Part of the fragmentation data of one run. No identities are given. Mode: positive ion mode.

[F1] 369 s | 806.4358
mass	Relative intensity [%]
124.9998	8
184.0727	100
184.8635	5
184.9591	8
185.0650	7
185.1667	6
496.3373	7
803.9830	28

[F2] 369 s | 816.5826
mass	Relative intensity [%]
184.0731	88
806.5663	100
807.5699	27
808.5734	31
809.5790	14
816.5854	60

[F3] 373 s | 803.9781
mass	Relative intensity [%]
146.9811	4
184.0729	76
185.0767	8
599.5003	8
621.4836	82
745.4744	88
782.5662	92
783.5713	100
784.5740	38

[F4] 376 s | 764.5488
mass	Relative intensity [%]
184.0731	14
579.5327	22
623.5028	100
758.5659	7

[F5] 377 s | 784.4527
mass	Relative intensity [%]
184.0735	100
185.0765	33
186.0779	12
782.0558	7

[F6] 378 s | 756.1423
mass	Relative intensity [%]
184.0722	100
185.0763	7
731.6014	55
743.5881	85

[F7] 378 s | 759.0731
mass	Relative intensity [%]
86.0979	6
125.0003	15
184.0733	100
184.8638	5
184.9597	9
185.0747	18
496.3392	5
756.1422	8
757.1422	8

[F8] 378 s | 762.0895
mass	Relative intensity [%]
125.0000	4
184.0733	100
185.0762	38
186.0775	26
760.5736	41

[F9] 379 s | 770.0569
mass	Relative intensity [%]
184.0728	9
579.5333	100
580.5369	27
581.5398	19
758.5668	9
759.5694	11

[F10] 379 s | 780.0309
mass	Relative intensity [%]
184.0733	67
579.5315	78
580.5367	83
581.5379	56
597.4838	51
721.4741	69
758.5676	75
759.5723	100
760.5746	42
770.5663	36

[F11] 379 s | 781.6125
mass	Relative intensity [%]
184.0733	100
597.4855	7
598.4852	8
721.4754	10
722.4783	11
758.5663	11
759.5680	7
781.6130	35

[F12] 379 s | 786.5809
mass	Relative intensity [%]
184.0727	19
185.0762	5
186.0771	3
598.4841	1
722.4783	1
780.5516	1
781.5521	6
781.6202	1
782.5648	16
786.5851	100

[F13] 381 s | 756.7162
mass	Relative intensity [%]
184.0728	100
185.0766	5
579.5333	96

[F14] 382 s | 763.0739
mass	Relative intensity [%]
124.9997	6
184.0729	100
185.0752	34
186.0768	20
187.0798	5
759.5690	42

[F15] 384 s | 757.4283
mass	Relative intensity [%]
184.0732	100
579.5343	18

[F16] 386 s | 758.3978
mass	Relative intensity [%]
124.9998	8
184.0727	100
184.8593	10
184.9590	9
185.0644	8
185.1664	7
496.3375	7
756.1386	23

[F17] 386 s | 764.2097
mass	Relative intensity [%]
124.9988	5
184.0727	100
579.5318	91
623.5005	29
758.5649	58

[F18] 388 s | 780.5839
mass	Relative intensity [%]
184.0730	70
359.2589	6
575.5023	6
597.4810	18
721.4739	27
746.5678	10
748.5721	100
758.5663	40
759.5703	46
760.5740	6

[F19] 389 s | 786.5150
mass	Relative intensity [%]
184.0729	100
185.0758	39
186.0774	18
782.5650	5
784.0676	9

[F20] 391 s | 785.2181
mass	Relative intensity [%]
124.9999	7
184.0730	100
184.9600	5
185.0752	21
783.0696	13

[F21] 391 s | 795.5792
mass	Relative intensity [%]
184.0728	40
185.0756	7
186.0774	5
579.5316	49
623.4963	9
747.4896	12
778.5572	9
784.5836	84
785.5851	21
788.5948	100

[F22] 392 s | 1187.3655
mass	Relative intensity [%]
184.0728	25
624.5025	13
748.4977	13
772.5842	7
784.5832	62
785.5826	15
806.5647	74
807.5671	100
807.6294	21
808.5800	26

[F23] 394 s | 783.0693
mass	Relative intensity [%]
184.0732	100
185.0759	8
773.5850	33

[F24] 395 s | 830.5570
mass	Relative intensity [%]
184.0727	14
185.0770	2
647.4961	16
771.4894	14
772.5820	8
811.5995	42
830.5644	100

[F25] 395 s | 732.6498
mass	Relative intensity [%]
184.0730	100
185.0759	29
714.5958	6

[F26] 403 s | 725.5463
mass	Relative intensity [%]
203.1785	6
266.2829	7
361.2731	100
362.2769	83
364.2600	58
365.2641	36
484.2804	6
485.2828	9
583.5076	11
584.5099	46

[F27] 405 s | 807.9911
mass	Relative intensity [%]
184.0727	100
760.5781	4
804.5862	31

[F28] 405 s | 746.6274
mass	Relative intensity [%]
184.0731	100
185.0758	9
744.5870	54

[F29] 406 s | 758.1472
mass	Relative intensity [%]
184.0732	100
185.0757	5

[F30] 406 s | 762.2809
mass	Relative intensity [%]
124.9998	4
184.0730	100
185.0759	33
186.0774	14
758.5681	6
760.1465	7

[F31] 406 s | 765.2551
mass	Relative intensity [%]
184.0732	100
185.0762	38
186.0774	19
580.5284	6
761.5834	9
762.5903	85

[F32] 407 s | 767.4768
mass	Relative intensity [%]
184.0727	100
185.0752	12
580.5344	6
626.5176	22
708.5049	6
760.5832	11
762.5876	13
764.5934	18
765.5961	58

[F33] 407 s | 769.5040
mass	Relative intensity [%]
184.0735	100
185.0759	12
628.5349	7
760.5830	60
761.5858	44
767.5734	9

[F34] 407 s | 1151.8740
mass	Relative intensity [%]
184.0727	24
760.5827	18
761.5869	12
782.5615	26
783.5673	13
798.5981	100

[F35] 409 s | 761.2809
mass	Relative intensity [%]
124.9999	6
184.0728	100
184.9601	5
185.0752	24
759.1492	12

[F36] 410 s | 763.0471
mass	Relative intensity [%]
184.0732	100
185.0761	27
186.0771	13

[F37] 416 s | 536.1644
mass	Relative intensity [%]
149.0443	8
167.0541	5
281.0505	22
299.0616	82
344.9758	12
359.0272	10
415.0360	24
503.1064	35
519.1375	24
536.1644	100

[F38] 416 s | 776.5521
mass	Relative intensity [%]
184.0726	54
361.2721	4
387.2870	14
390.2748	7
604.5342	31
635.5336	10
745.5533	8
745.6160	100

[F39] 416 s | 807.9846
mass	Relative intensity [%]
184.0728	37
625.5120	15
651.5317	100
749.5075	18
786.5958	49
787.6000	54
788.6035	17
789.6069	10
792.5549	67

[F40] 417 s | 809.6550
mass	Relative intensity [%]
184.0732	36
626.5168	2
750.5087	2
786.5955	2
809.6448	100

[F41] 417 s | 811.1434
mass	Relative intensity [%]
124.9999	4
184.0732	100
185.0758	15
809.0008	6

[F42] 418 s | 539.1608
mass	Relative intensity [%]
167.0545	6
299.0613	16
300.0620	26
301.0587	29
302.0596	25
417.0328	6
418.0341	14
506.1054	31
522.1358	26
539.1621	100

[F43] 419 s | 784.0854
mass	Relative intensity [%]
184.0729	100
185.0763	5
539.1604	4

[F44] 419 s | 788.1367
mass	Relative intensity [%]
125.0002	5
184.0734	100
185.0763	28
186.0777	6

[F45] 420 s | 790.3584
mass	Relative intensity [%]
184.0735	100
185.0762	37
186.0776	28
187.0801	6
787.6032	17
788.6044	32

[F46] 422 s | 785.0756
mass	Relative intensity [%]
184.0730	100
185.0760	6
718.5718	54

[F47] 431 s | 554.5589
mass	Relative intensity [%]
264.2684	21
265.2722	36
266.2755	18
283.2822	5
518.5198	8
536.5312	100

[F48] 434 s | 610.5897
mass	Relative intensity [%]
59.0625	13
283.2619	6
311.2579	17
313.2685	6
337.2722	19
573.4873	100
575.4910	48
591.4947	9
608.5211	21
610.5809	73

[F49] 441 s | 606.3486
mass	Relative intensity [%]
223.0517	36
224.0550	18
271.2052	29
272.2086	38
279.1147	100
280.1179	82
335.1771	61
336.1805	77
494.1924	17
550.2547	26

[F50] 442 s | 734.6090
mass	Relative intensity [%]
184.0723	100
279.1123	8
287.2371	6
337.2739	33
339.2868	24
359.2591	8
606.3167	27
623.5023	69
641.5120	39
658.5385	57

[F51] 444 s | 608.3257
mass	Relative intensity [%]
261.2208	3
280.1171	5
281.1201	4
313.2734	12
335.2576	4
336.1802	3
337.1834	4
573.4869	43
591.4976	7
608.3239	100

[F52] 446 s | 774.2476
mass	Relative intensity [%]
184.0729	100
185.0762	13
337.2736	11
355.0687	21
359.0285	6
371.1008	22
429.0879	8
445.1188	13
728.5560	11
774.2506	47

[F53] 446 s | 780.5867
mass	Relative intensity [%]
313.2727	2
523.4692	20
639.5687	58
780.5840	100

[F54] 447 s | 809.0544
mass	Relative intensity [%]
184.0729	25
625.5693	8
639.5670	74
749.5632	9
780.5806	100

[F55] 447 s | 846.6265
mass	Relative intensity [%]
184.0731	17
788.6151	100
826.6298	13

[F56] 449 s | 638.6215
mass	Relative intensity [%]
279.1144	11
283.2629	87
311.2944	100
335.1777	5
605.3145	46
621.3081	6

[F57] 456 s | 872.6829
mass	Relative intensity [%]
184.0729	19
773.6500	6
814.6286	100
831.6907	26

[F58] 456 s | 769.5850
mass	Relative intensity [%]
184.0730	14
185.0735	2
369.3543	2
549.4866	29
628.5287	4
628.5610	3
628.6008	5
710.5143	7
710.5430	2
769.5911	100

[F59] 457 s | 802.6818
mass	Relative intensity [%]
184.0729	66
185.0762	11
186.0771	8
612.5660	20
736.5582	39
795.6313	100

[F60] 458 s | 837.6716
mass	Relative intensity [%]
184.0729	15
638.5833	35
654.5504	12
762.5748	52
778.5453	21
821.6488	100

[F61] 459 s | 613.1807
mass	Relative intensity [%]
239.0938	4
314.2788	3
355.0701	6
356.0690	12
357.0677	13
358.0686	15
577.5071	6
578.5103	9
580.1237	3
613.1810	100

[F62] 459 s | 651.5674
mass	Relative intensity [%]
59.0628	14
355.0678	6
356.0689	15
357.0664	17
358.0667	22
376.0850	5
421.9976	7
578.5118	15
613.1783	100
651.5670	22

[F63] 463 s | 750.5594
mass	Relative intensity [%]
88.1129	14
184.0740	4
496.2690	3
553.3333	4
609.3973	5
625.5206	3
665.4644	14
665.5098	40
665.6170	4
750.5579	100

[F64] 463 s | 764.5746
mass	Relative intensity [%]
102.1281	7
184.0721	13
185.0755	5
579.5355	5
663.4523	6
665.4628	5
665.5123	14
750.5552	100
750.6265	20

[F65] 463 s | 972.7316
mass	Relative intensity [%]
184.0717	21
612.6079	9
630.6163	41
648.6288	8
748.6188	18
799.6630	71
806.5681	100
806.6732	23
954.7213	39
972.7233	60

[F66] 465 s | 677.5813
mass	Relative intensity [%]
309.2790	15
496.2684	33
551.3202	14
552.3339	34
575.5011	15
608.3923	33
641.5112	98
641.5471	14
664.4529	100
664.6199	78

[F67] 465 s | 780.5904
mass	Relative intensity [%]
184.0730	22
389.3032	15
392.2927	7
772.6196	100
780.5833	62

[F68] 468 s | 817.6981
mass	Relative intensity [%]
184.0732	16
185.0766	6
186.0783	5
626.5824	25
750.5759	40
759.5692	4
809.6495	88
817.6942	100

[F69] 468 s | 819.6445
mass	Relative intensity [%]
184.0735	38
604.6024	7
612.6041	5
636.6270	6
759.5720	6
760.6206	18
761.5909	13
809.6497	14
817.6354	7
817.6930	100

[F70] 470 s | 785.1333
mass	Relative intensity [%]
184.0735	100
185.0768	4
339.2878	32
392.2917	15
589.5523	15
730.5715	71

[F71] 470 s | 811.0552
mass	Relative intensity [%]
184.0733	74
626.5835	11
627.5840	75
628.5923	11
750.5755	13
751.5784	100
752.5814	23
785.5856	24
785.6469	31
787.6661	12

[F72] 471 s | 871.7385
mass	Relative intensity [%]
184.0735	33
813.6809	100
871.7320	10

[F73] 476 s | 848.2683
mass	Relative intensity [%]
184.0729	71
355.0685	28
371.0996	37
429.0878	11
445.1189	23
790.6294	32
832.6581	12
839.6326	10
839.6952	52
848.2682	100

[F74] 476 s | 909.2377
mass	Relative intensity [%]
184.0730	18
355.0702	7
786.1306	8
802.1592	19
832.6527	7
848.2633	7
848.6470	60
850.6639	25
851.6673	100
909.2357	45

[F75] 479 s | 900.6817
mass	Relative intensity [%]
184.0727	13
765.5901	1
813.6815	5
824.6513	15
841.5988	1
842.6614	1
865.6870	1
897.7897	1
900.6809	100

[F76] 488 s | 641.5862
mass	Relative intensity [%]
262.2502	16
263.2557	13
339.2867	16
340.2892	16
341.2937	19
603.5323	15
603.5882	56
606.5411	100
621.5460	10
641.5809	39

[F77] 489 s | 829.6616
mass	Relative intensity [%]
184.0725	19
640.5939	32
764.5892	49
823.6620	100

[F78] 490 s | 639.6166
mass	Relative intensity [%]
339.2889	11
340.2928	12
604.5359	100

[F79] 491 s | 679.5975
mass	Relative intensity [%]
59.0624	15
668.5903	100

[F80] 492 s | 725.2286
mass	Relative intensity [%]
59.0629	13
357.2027	12
602.5258	10
643.5215	70
666.4805	14
668.5908	19
679.4684	7
679.5887	100
679.6509	28
725.2270	80

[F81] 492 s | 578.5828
mass	Relative intensity [%]
266.2828	5
419.3501	10
475.4095	7
560.5776	4
576.5333	100
578.5813	19

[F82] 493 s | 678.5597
mass	Relative intensity [%]
262.2515	23
264.2678	20
379.2814	9
381.3004	9
603.5305	7
610.5892	13
628.6003	100
646.5369	17
646.6119	29
678.5624	52

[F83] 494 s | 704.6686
mass	Relative intensity [%]
59.0619	16
184.0728	37
336.2221	16
369.3488	28
370.3537	39
628.6021	31
678.4838	17
678.5624	72
678.6416	28
704.6636	100

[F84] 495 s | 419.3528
mass	Relative intensity [%]
57.0716	19
85.1032	9
107.0491	83
121.0691	6
127.1512	12
149.0237	100
149.0606	75
167.0665	19

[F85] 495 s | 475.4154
mass	Relative intensity [%]
107.0508	31
149.0226	66
149.0580	71
163.1077	12
167.0328	12
167.0691	26
251.0464	18
391.2822	88
419.3494	92
436.3373	100

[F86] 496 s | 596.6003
mass	Relative intensity [%]
256.2654	4
284.2934	5
369.3513	26
561.5299	7
569.4316	6
578.5858	52
579.4802	6
589.4570	34
589.5289	82
596.5975	100

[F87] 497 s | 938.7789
mass	Relative intensity [%]
282.2805	16
391.2836	50
475.4148	15
548.5030	24
579.5323	18
629.5487	13
820.6145	33
820.6661	100
837.6754	14
938.7789	26

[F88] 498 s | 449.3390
mass	Relative intensity [%]
59.0624	35
149.0228	100
167.0346	10
279.1575	6
391.2832	26
449.3354	18

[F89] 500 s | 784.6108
mass	Relative intensity [%]
184.0729	100
250.2523	20
262.2528	20
339.2888	10
616.5986	80
628.5450	13
634.4628	7
634.5159	7
634.6141	13
782.0567	7

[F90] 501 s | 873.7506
mass	Relative intensity [%]
184.0732	22
815.6980	100
837.6769	8
841.7104	30
873.7482	18

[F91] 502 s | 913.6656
mass	Relative intensity [%]
184.0731	12
815.6909	5
878.6978	8
902.6962	100
913.6649	60

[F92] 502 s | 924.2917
mass	Relative intensity [%]
371.1061	4
865.6075	9
902.7001	44
913.6642	100
924.2867	35

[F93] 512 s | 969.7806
mass	Relative intensity [%]
184.0735	18
878.6980	100
969.7756	30

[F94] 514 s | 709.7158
mass	Relative intensity [%]
88.1130	52
369.3508	74
370.3527	8
409.3299	9
463.3843	8
604.6020	14
698.6031	29
706.5779	100
706.6777	93
709.7175	96

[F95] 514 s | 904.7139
mass	Relative intensity [%]
184.0736	14
489.3564	2
575.5018	6
589.4816	4
613.4827	8
745.5960	6
829.7133	26
851.7117	2
869.7225	10
904.7272	100

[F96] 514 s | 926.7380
mass	Relative intensity [%]
599.5035	5
627.4609	5
629.4766	12
904.7197	11
909.7140	100

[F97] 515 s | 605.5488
mass	Relative intensity [%]
163.1105	1
165.0895	10
236.2365	5
237.2399	3
264.2691	3
335.1801	3
401.3387	4
429.3719	27
587.6062	3
605.5461	100

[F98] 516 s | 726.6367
mass	Relative intensity [%]
369.3512	44
687.5657	5
722.6041	14
726.6379	100

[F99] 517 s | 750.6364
mass	Relative intensity [%]
369.3504	21
370.3536	6
726.6378	28
739.5255	5
739.6337	100
750.6360	66

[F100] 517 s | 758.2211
mass	Relative intensity [%]
221.0841	5
281.0512	19
299.0620	22
341.0179	9
355.0701	14
359.0286	10
415.0369	13
429.0887	23
503.1066	32
758.2180	100

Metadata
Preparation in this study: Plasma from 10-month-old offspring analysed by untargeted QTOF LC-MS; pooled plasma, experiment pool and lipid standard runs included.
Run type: pooled QC
Study: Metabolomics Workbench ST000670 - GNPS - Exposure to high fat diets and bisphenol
